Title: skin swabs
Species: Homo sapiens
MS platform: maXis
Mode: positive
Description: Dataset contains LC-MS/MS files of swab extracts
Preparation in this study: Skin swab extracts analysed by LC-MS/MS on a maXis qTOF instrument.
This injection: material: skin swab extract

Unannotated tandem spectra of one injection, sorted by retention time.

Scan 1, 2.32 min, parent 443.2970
mz,intensity
398.237,100
248.149,42
336.204,29
204.126,22
399.237,22
293.177,17
424.210,16
310.799,15
371.246,14
381.218,13
160.091,13
234.133,12
133.086,12
239.142,11

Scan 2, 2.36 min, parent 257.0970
mz,intensity
257.097,100
103.074,17
217.037,15
176.120,14
149.129,13
188.131,4

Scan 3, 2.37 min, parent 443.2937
mz,intensity
398.235,100
204.118,20
248.147,18
399.243,14
380.227,12
160.097,12
292.177,11
336.201,10
400.236,8
161.101,8
370.246,7
220.154,7
282.061,5
408.212,5

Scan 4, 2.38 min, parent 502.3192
mz,intensity
502.318,100
220.155,12
480.857,9
440.287,9
114.090,8
257.138,7
209.086,7
402.675,7
317.203,7
460.201,7
440.702,6
251.091,6
251.173,6
392.098,6

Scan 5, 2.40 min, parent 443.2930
mz,intensity
398.238,100
248.151,43
399.243,41
204.115,18
380.222,17
426.224,16
381.224,13
194.968,12
273.096,9
349.111,8
370.247,8
141.100,8
352.237,7
144.098,7

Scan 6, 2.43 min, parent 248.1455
mz,intensity
248.146,100
188.128,97
115.079,17
103.074,14
213.181,14
206.134,13
189.131,11
159.122,7
244.828,4
112.073,3

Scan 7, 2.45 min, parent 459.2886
mz,intensity
442.264,100
443.268,26
292.175,17
248.145,16
204.122,15
336.194,13
380.225,12
205.124,10
394.236,5
160.095,5
412.262,5
307.199,4
424.116,4
206.123,4

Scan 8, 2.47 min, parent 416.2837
mz,intensity
416.284,100
371.227,38
372.231,9
398.235,6
177.109,6
133.085,4
327.204,3
89.057,2
399.189,2
370.203,1
269.113,1
353.209,1
308.193,1
265.175,1

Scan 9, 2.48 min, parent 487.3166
mz,intensity
442.264,100
443.269,26
204.119,22
248.146,10
424.251,8
336.203,7
220.148,7
366.215,6
142.937,5
357.224,5
249.152,5
327.183,5
426.092,5
380.232,5

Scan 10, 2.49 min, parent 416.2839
mz,intensity
416.286,100
398.238,49
371.227,46
133.082,8
372.232,7
160.097,5
177.114,5
399.239,4
221.133,3
309.177,3
164.916,3
310.090,3
191.087,3
127.085,3

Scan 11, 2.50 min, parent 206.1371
mz,intensity
206.135,100
186.951,15
188.128,12
170.118,10
115.057,10
166.074,9
102.050,8
117.079,5

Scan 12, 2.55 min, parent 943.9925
mz,intensity
944.003,100
130.073,26
558.934,24
918.113,21
596.361,21
167.079,19
800.491,19
666.334,18
562.897,17
234.014,16
383.865,16
322.824,16
525.125,15
770.003,14

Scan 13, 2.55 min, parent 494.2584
mz,intensity
494.259,100
437.218,32
439.262,29
130.063,29
197.113,28
492.236,28
399.952,25
484.269,22
244.916,21
246.970,19
300.045,18
492.188,16
432.013,16
223.089,14

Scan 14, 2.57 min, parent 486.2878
mz,intensity
486.294,100
204.121,34
292.176,28
442.258,23
443.272,13
248.147,12
352.122,10
337.201,10
89.068,9
206.140,8
116.056,8
336.195,8
336.150,8
205.126,7

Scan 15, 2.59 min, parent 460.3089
mz,intensity
460.311,100
415.254,26
442.259,7
416.255,7
177.112,5
133.083,4
443.264,2
178.114,2
221.157,2
327.204,2
265.162,2
191.089,1
371.233,1
134.088,1

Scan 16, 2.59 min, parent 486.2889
mz,intensity
486.295,100
204.120,35
248.146,34
292.172,31
336.198,23
380.229,16
264.178,16
337.209,10
442.271,9
220.150,8
204.146,8
443.291,8
249.149,7
160.096,7

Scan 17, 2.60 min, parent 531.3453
mz,intensity
486.289,100
487.291,26
204.122,23
292.175,19
336.204,17
380.224,14
248.152,7
424.247,7
459.295,6
388.141,6
381.232,6
249.157,6
468.282,6
160.096,5

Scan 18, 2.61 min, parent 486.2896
mz,intensity
486.289,100
248.148,36
292.175,28
204.122,27
336.200,16
442.267,13
380.227,13
220.151,12
293.172,10
249.145,7
160.091,6
308.206,5
458.285,5
337.204,5

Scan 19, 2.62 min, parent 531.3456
mz,intensity
486.289,100
487.295,24
292.174,19
336.205,18
248.151,17
468.283,9
264.178,9
380.220,9
516.300,7
326.213,6
220.153,5
160.094,5
458.295,5
204.118,5

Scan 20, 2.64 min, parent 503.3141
mz,intensity
486.289,100
487.289,41
248.145,25
292.171,24
336.197,22
488.287,12
468.296,11
380.225,10
292.291,9
204.117,7
459.269,5
308.194,5
492.717,5
486.235,5

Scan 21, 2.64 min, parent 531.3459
mz,intensity
486.287,100
336.195,22
248.143,22
292.171,16
487.293,15
516.300,14
517.305,14
204.076,8
529.326,7
491.263,7
178.058,7
377.087,7
201.124,7
294.181,6

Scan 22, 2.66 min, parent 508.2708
mz,intensity
505.339,100
506.354,61
180.048,27
272.115,24
461.282,24
89.058,23
302.102,22
460.274,21
427.092,21
470.472,21
135.094,19
393.035,19
506.257,19
217.107,18

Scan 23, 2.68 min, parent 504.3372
mz,intensity
504.336,100
459.278,26
460.278,6
486.290,6
133.084,5
177.109,4
221.139,3
262.158,3
175.095,2
456.237,2
478.567,2
161.106,2
352.222,2
487.280,2

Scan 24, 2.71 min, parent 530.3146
mz,intensity
530.316,100
248.147,49
292.176,41
336.202,31
380.227,22
204.122,18
502.314,15
486.282,14
220.152,11
424.251,11
337.204,10
503.332,7
381.223,6
249.150,6

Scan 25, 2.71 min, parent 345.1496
mz,intensity
345.151,100
233.147,12
205.097,9
216.142,9
306.007,8
197.007,8
130.055,7
181.047,7
311.133,6
308.903,6
174.004,2
329.159,2

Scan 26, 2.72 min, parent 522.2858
mz,intensity
522.283,100
519.329,39
134.090,23
520.345,21
347.184,20
200.175,20
414.232,20
452.082,15
507.984,15
512.724,15
519.218,14
505.159,13
498.490,13
274.126,12

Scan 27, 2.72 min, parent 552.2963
mz,intensity
552.297,100
526.989,2
532.324,2
549.970,1
533.319,1
129.100,1
538.758,1
204.886,1
293.175,1
393.678,1
511.756,1
235.143,1
339.202,1
545.957,1

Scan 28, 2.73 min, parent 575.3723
mz,intensity
530.315,100
531.320,26
292.171,22
560.330,18
336.201,15
248.144,11
380.220,7
532.311,6
468.292,5
530.247,5
322.181,5
482.175,5
97.027,5
249.143,4

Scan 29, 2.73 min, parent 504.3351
mz,intensity
504.338,100
486.299,30
459.286,29
87.045,26
298.233,21
131.065,20
336.209,20
227.090,20
177.120,18
228.117,16
474.230,16
367.186,15
383.269,15
469.232,15

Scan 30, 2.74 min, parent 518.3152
mz,intensity
518.313,100
473.260,37
103.035,16
500.318,14
474.271,13
501.277,12
147.068,11
267.116,11
382.104,10
254.099,9
129.054,9
382.210,8
120.075,8
253.135,8

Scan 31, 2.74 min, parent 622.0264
mz,intensity
622.033,100
349.959,11
540.016,9
278.160,9
289.946,6
270.920,6
247.902,5
527.252,5
248.990,5
290.923,5
186.964,5
376.224,5
529.083,5
331.943,4

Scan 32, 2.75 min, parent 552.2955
mz,intensity
552.297,100
504.302,22
351.199,16
341.851,13
549.371,12
321.905,11
356.142,10
527.495,8
377.241,8
133.081,8
504.707,8
347.980,7
462.924,7
480.281,7

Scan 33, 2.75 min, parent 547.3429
mz,intensity
530.312,100
544.325,74
177.107,54
306.189,50
545.333,39
218.135,38
204.123,29
531.306,27
292.177,26
394.242,25
262.166,22
337.194,20
503.304,20
537.811,20

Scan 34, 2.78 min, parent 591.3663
mz,intensity
574.342,100
575.346,35
336.199,26
424.252,21
292.172,20
262.162,19
204.120,18
380.230,16
248.147,15
544.334,12
306.183,11
160.093,9
293.176,9
468.280,7

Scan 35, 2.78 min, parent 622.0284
mz,intensity
622.027,100
574.340,88
336.199,38
292.174,20
575.321,20
540.006,18
380.220,17
424.254,16
248.150,16
619.399,14
331.949,13
337.200,13
468.273,12
349.966,12

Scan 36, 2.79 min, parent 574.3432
mz,intensity
574.344,100
336.201,42
292.175,23
380.225,22
248.146,22
204.124,14
424.243,13
468.287,12
308.207,12
293.181,9
530.314,7
220.156,7
352.227,7
366.202,6

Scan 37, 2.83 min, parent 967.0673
mz,intensity
922.009,100
923.017,21
790.001,13
789.953,6
677.975,6
228.908,5
453.946,5
171.079,4
924.044,4
922.203,4
331.160,3
750.979,3
945.940,3
657.989,3

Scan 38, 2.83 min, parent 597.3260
mz,intensity
597.321,100
371.081,26
427.260,25
425.843,22
519.015,19
537.143,19
397.247,18
349.060,17
389.194,16
481.914,16
174.052,14
581.308,14
229.997,13
330.953,12

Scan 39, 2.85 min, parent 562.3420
mz,intensity
562.344,100
547.331,64
544.347,20
133.082,20
548.334,20
310.896,17
239.161,11
323.161,10
162.126,10
500.923,10
463.896,9
103.036,9
543.313,8
545.956,8

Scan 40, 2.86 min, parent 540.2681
mz,intensity
540.269,100
481.258,77
510.518,69
520.371,55
204.132,47
318.096,41
325.666,39
504.299,39
156.033,38
274.156,37
387.930,37
482.254,37
337.105,32
401.987,31

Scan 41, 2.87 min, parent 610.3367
mz,intensity
610.342,100
548.359,13
129.053,9
302.981,9
607.352,8
462.145,8
191.008,8
208.119,8
303.048,8
509.912,7
261.144,7
279.057,7
305.052,7
207.108,7

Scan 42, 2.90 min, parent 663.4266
mz,intensity
622.022,100
618.371,85
619.384,57
424.252,48
380.225,41
336.206,30
337.195,28
468.279,25
425.288,24
388.085,22
362.191,22
378.012,22
623.259,20
406.251,19

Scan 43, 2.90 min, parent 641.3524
mz,intensity
641.353,100
401.829,13
615.350,13
382.136,12
275.133,12
300.130,12
110.066,12
614.099,11
225.093,10
527.839,10
481.091,10
584.863,9
212.025,9
165.074,8

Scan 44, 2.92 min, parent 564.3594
mz,intensity
547.329,100
133.081,55
548.340,48
177.111,40
340.091,38
191.086,32
175.090,30
516.309,30
228.120,29
307.153,27
562.204,27
236.126,26
406.944,25
89.055,25

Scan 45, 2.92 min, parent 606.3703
mz,intensity
606.372,100
591.373,40
592.371,39
562.314,31
602.939,27
550.178,22
422.180,22
407.901,21
133.084,21
527.328,21
103.036,20
388.053,19
479.268,19
259.112,18

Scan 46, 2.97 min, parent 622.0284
mz,intensity
622.030,100
605.338,17
103.036,15
606.333,13
133.081,12
331.952,9
204.980,6
475.993,6
619.655,5
578.451,5
558.017,5
620.355,5
569.309,4
611.708,4

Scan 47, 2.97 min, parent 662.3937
mz,intensity
662.393,100
336.187,50
201.059,45
295.170,42
204.125,39
425.266,39
352.228,33
169.875,33
468.275,32
129.049,31
219.123,31
177.108,30
546.775,27
547.332,27

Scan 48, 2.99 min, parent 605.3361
mz,intensity
605.329,100
177.115,34
103.040,31
191.088,27
329.204,19
215.129,19
133.096,19
89.055,18
567.264,18
131.068,17
291.107,17
207.124,15
104.050,15
311.208,15

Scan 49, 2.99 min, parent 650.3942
mz,intensity
650.398,100
89.055,17
284.114,11
149.057,11
354.199,9
632.374,9
608.474,8
605.338,8
241.055,8
537.982,8
196.091,7
308.174,7
283.169,7
268.811,7

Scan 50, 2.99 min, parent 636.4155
mz,intensity
636.422,100
513.225,52
133.058,46
363.961,45
618.401,38
147.067,36
103.041,34
262.000,33
369.181,30
591.380,30
133.086,28
338.055,27
221.131,25
403.153,25

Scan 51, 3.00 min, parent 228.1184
mz,intensity
228.117,100
166.963,17
186.955,12
210.181,5

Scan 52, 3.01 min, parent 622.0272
mz,intensity
622.032,100
267.938,9
333.949,9
391.975,9
540.015,8
182.067,8
374.191,8
227.921,8
292.956,8
558.023,8
605.330,7
167.997,7
155.097,6
448.687,6

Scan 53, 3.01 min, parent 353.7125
mz,intensity
248.148,100
336.199,97
292.170,86
308.199,86
89.057,58
204.119,57
255.026,45
93.093,41
195.104,37
156.179,34
317.068,31
208.094,31
296.163,31
217.119,30

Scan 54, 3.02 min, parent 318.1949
mz,intensity
89.059,100
133.084,87
221.139,27
193.048,18
134.088,16
194.054,16
177.108,16
318.192,16
90.063,15
102.067,14
164.101,13
301.127,12
155.098,12
87.042,12

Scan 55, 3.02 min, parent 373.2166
mz,intensity
364.700,100
336.203,85
348.165,46
89.067,40
353.721,38
340.126,33
305.158,32
277.089,32
365.144,29
233.068,28
248.143,28
371.096,27
133.086,27
365.704,27

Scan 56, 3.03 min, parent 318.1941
mz,intensity
133.085,100
89.057,60
177.110,36
203.128,26
251.151,24
283.174,23
134.087,20
157.109,17
179.127,17
282.153,16
245.067,15
211.950,14
265.168,14
177.131,12

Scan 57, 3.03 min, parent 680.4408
mz,intensity
680.443,100
133.085,20
635.395,10
177.112,10
550.112,7
130.047,6
288.155,6
608.159,6
225.122,6
457.021,6
645.031,6
554.897,5
350.210,5
624.369,5

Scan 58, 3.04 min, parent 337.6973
mz,intensity
210.115,100
329.188,95
177.107,95
232.125,64
86.057,62
279.114,61
133.081,60
91.049,55
336.152,55
262.159,53
321.135,52
218.095,50
329.040,50
322.121,48

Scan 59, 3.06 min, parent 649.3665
mz,intensity
649.365,100
133.085,97
635.381,38
89.059,36
131.068,29
552.244,24
215.134,23
606.350,22
280.075,21
643.040,20
563.291,19
163.097,19
354.987,17
264.145,17

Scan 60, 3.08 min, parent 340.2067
mz,intensity
133.084,100
177.112,71
89.057,45
134.085,30
87.042,23
221.138,22
179.119,17
303.171,16
124.077,13
309.195,13
178.110,12
229.125,11
175.077,10
317.188,10

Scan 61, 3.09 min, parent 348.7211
mz,intensity
133.082,100
340.210,56
89.057,38
214.181,33
80.049,20
199.121,20
219.121,18
147.062,16
273.120,16
163.080,15
252.154,15
341.853,15
157.045,14
99.047,13

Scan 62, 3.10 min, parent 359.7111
mz,intensity
337.169,100
232.122,98
277.095,98
287.176,70
232.926,63
315.189,62
178.108,61
177.111,56
329.188,56
351.703,55
352.192,53
311.203,51
195.117,50
221.156,49

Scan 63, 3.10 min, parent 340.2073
mz,intensity
177.110,100
89.058,95
133.083,86
89.080,29
131.070,27
327.205,25
164.918,23
243.101,23
178.110,21
338.114,20
155.096,19
164.108,19
259.200,18
247.170,17

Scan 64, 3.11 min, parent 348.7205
mz,intensity
177.109,100
89.057,54
133.085,41
243.159,36
340.213,35
170.150,27
214.177,25
216.182,25
305.996,25
265.159,24
113.034,24
271.099,24
135.096,23
262.157,21

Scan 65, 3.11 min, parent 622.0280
mz,intensity
622.027,100
540.006,12
455.969,9
331.003,8
291.948,8
177.116,7
264.994,7
269.994,6
605.345,6
417.148,6
247.993,6
201.131,6
289.936,6
227.923,5

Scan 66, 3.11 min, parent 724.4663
mz,intensity
724.469,100
107.046,29
289.137,28
683.258,28
117.071,27
503.298,24
331.053,23
481.122,23
689.171,22
527.745,21
178.109,21
719.341,21
703.389,20
255.065,19

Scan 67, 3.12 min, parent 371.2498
mz,intensity
369.686,100
369.179,40
307.170,31
215.132,25
235.119,24
133.086,23
103.045,23
221.150,23
177.106,22
276.151,22
245.064,21
353.208,21
335.066,20
287.163,14

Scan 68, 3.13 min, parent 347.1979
mz,intensity
170.152,100
309.165,17
155.099,17
133.083,17
263.092,15
171.175,15
214.191,13
113.055,13
329.251,12
103.037,12
117.055,12
289.160,11
89.057,11
107.082,10

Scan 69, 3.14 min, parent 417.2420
mz,intensity
228.120,100
408.731,26
142.082,18
415.165,17
380.224,17
261.035,15
394.701,13
392.189,13
398.226,13
400.162,12
89.057,12
222.103,11
147.096,11
393.190,11

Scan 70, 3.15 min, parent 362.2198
mz,intensity
133.082,100
193.050,45
177.112,45
89.060,34
175.094,16
199.121,15
102.067,15
221.137,15
237.073,14
151.093,13
155.094,11
283.276,11
327.203,11
180.124,10

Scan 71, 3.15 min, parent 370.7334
mz,intensity
133.083,100
89.058,80
221.139,29
199.121,27
177.112,24
234.144,17
265.185,16
309.192,16
251.154,15
227.065,15
239.149,15
178.112,15
209.095,15
283.174,15

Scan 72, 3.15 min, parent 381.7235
mz,intensity
133.084,100
89.058,62
177.108,57
283.169,57
166.083,33
221.134,33
135.092,24
255.067,23
276.154,23
362.222,21
210.125,20
268.007,20
255.117,20
340.712,20

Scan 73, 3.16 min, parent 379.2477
mz,intensity
362.232,100
133.085,63
373.200,52
89.058,47
177.116,41
221.143,40
135.090,39
240.110,35
362.721,30
199.122,29
345.198,29
102.064,29
90.063,28
272.153,28

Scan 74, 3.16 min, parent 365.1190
mz,intensity
365.116,100
345.169,23
291.152,12
227.136,11
332.191,10
112.075,10
318.188,10
197.118,10
363.225,10
89.057,10
190.018,9
134.086,9
319.188,9
165.126,9

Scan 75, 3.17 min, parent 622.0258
mz,intensity
622.029,100
540.004,11
228.115,10
393.969,9
476.000,7
269.931,7
316.944,6
290.925,6
244.117,6
415.965,6
409.716,6
331.936,5
558.007,5
602.046,5

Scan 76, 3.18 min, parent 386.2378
mz,intensity
89.056,100
133.082,69
199.128,40
146.097,22
219.129,22
124.081,21
275.120,20
101.068,17
243.021,17
205.072,16
384.162,16
336.173,16
175.084,15
103.034,15

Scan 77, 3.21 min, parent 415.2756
mz,intensity
133.082,100
375.216,32
87.040,28
406.757,26
249.073,26
267.001,25
221.136,23
378.061,22
286.150,19
394.239,18
413.191,16
227.107,14
366.966,10
182.979,9

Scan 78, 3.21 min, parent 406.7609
mz,intensity
405.240,100
89.055,31
276.162,20
209.117,19
323.225,19
103.040,19
133.081,19
283.178,19
177.118,18
166.077,16
287.163,15
134.084,15
175.098,15
281.153,14

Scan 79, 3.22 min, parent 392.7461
mz,intensity
177.110,100
133.085,86
89.058,66
221.138,44
384.232,38
103.036,37
199.129,32
102.065,18
225.126,18
239.120,18
155.092,17
243.154,17
133.107,15
390.197,15

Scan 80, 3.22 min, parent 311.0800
mz,intensity
311.078,100
218.021,53
170.056,22
258.861,12
280.072,12
286.933,11
308.890,11
189.992,10
231.087,10
228.114,8
292.148,8
271.129,8
228.148,7
224.904,6

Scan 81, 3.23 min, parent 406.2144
mz,intensity
193.048,100
133.082,61
177.107,30
382.689,28
399.723,26
263.142,23
131.066,22
194.055,22
395.725,21
147.103,20
118.003,20
235.109,19
89.058,19
181.087,18

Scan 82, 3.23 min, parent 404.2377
mz,intensity
193.049,100
221.133,32
133.081,27
388.170,23
237.074,20
395.727,17
133.100,15
265.121,14
177.120,14
194.050,14
177.153,13
219.116,13
387.174,13
299.170,12

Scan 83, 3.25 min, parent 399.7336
mz,intensity
383.258,100
221.143,26
89.058,21
384.304,20
90.065,18
199.121,17
311.009,17
148.109,17
147.105,17
317.170,17
325.209,16
353.205,16
103.040,16
117.093,16

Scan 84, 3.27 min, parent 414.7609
mz,intensity
133.087,100
177.105,36
131.067,30
386.218,27
408.885,22
221.127,21
194.137,20
413.219,19
102.065,19
236.124,18
199.125,18
309.186,18
406.749,18
142.934,17

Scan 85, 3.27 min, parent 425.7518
mz,intensity
133.085,100
89.057,37
177.111,31
102.064,25
232.123,19
407.034,18
382.158,17
217.100,16
310.198,16
87.043,16
417.235,16
424.193,15
277.094,14
210.115,13

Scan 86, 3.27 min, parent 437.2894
mz,intensity
435.213,100
133.084,47
102.065,40
221.132,37
435.717,36
330.997,23
89.048,22
133.058,21
133.971,21
204.999,19
276.171,17
416.113,17
230.116,17
428.770,16

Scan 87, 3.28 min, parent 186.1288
mz,intensity
163.112,100
145.102,81
127.089,49
167.112,42
164.116,42
79.018,41
127.035,39
99.060,36
128.948,32
150.018,12

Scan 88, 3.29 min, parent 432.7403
mz,intensity
177.109,100
228.116,88
424.218,70
133.084,42
421.747,42
413.249,36
344.990,34
173.077,33
195.089,31
207.120,31
245.137,28
324.173,27
251.150,26
203.129,25

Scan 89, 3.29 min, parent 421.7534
mz,intensity
419.222,100
103.037,38
194.052,38
131.071,31
420.219,28
88.994,28
221.140,27
413.751,27
385.178,26
199.125,25
297.202,24
395.213,24
179.064,23
226.112,22

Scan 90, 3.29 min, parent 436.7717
mz,intensity
89.058,100
133.085,73
177.109,56
210.115,30
221.140,27
435.227,21
265.175,16
134.086,15
436.774,14
175.100,14
223.155,13
90.061,13
102.066,12
254.145,12

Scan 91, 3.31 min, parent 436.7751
mz,intensity
133.084,100
89.060,70
177.112,56
221.136,40
435.223,18
175.093,16
80.050,16
164.102,15
233.074,15
417.247,15
429.273,15
418.863,14
90.063,14
147.061,14
